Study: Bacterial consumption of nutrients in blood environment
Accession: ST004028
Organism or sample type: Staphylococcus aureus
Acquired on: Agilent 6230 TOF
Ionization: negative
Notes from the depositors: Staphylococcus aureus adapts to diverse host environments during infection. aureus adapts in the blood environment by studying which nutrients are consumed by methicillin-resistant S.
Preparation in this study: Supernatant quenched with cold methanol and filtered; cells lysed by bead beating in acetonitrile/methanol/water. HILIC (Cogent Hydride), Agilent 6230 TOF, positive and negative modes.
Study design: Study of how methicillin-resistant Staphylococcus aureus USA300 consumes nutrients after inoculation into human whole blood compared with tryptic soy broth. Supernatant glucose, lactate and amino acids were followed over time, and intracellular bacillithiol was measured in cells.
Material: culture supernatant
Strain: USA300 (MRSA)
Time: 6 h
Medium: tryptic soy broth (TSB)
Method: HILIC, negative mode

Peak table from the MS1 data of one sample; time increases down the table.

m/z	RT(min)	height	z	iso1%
630.345	12.55	3.0e4	1	33
208.933	12.55	2.0e4	-	-
357.038	12.55	1.5e4	-	-
652.325	12.55	1.5e4	-	-
98.957	12.55	1.4e4	-	-
771.374	12.55	1.4e4	-	-
420.200	12.55	7.7e3	-	-
137.006	12.55	6.0e3	-	-
335.057	12.57	3.3e4	1	13
136.864	12.57	1.5e4	-	-
441.052	12.57	6.7e3	-	-
592.284	12.57	6.4e3	-	-
164.945	12.59	3.9e4	-	-
460.222	12.59	3.5e4	1	21
263.095	12.59	2.6e4	-	-
155.011	12.59	2.6e4	-	-
413.064	12.59	2.1e4	1	21
537.172	12.59	1.2e4	1	29
491.081	12.59	1.2e4	1	32
337.049	12.59	1.2e4	1	22
615.188	12.59	1.1e4	-	-
157.009	12.59	8.8e3	-	-
357.132	12.59	6.6e3	-	-
518.183	12.59	5.7e3	-	-
153.972	12.59	5.7e3	-	-
160.912	12.60	1.3e4	-	-
353.008	12.60	1.1e4	-	-
232.931	12.60	1.0e4	-	-
222.902	12.60	6.4e3	-	-
305.077	12.62	4.1e4	1	15
129.975	12.62	1.4e4	-	-
126.954	12.62	6.8e3	-	-
316.946	12.62	6.2e3	-	-
414.995	12.62	5.9e3	-	-
531.260	12.64	7.5e3	-	-
296.889	12.64	5.7e3	-	-
743.329	12.65	8.1e3	-	-
499.171	12.65	5.9e3	-	-
682.790	12.67	1.5e4	2	65
693.781	12.67	7.2e3	2	86
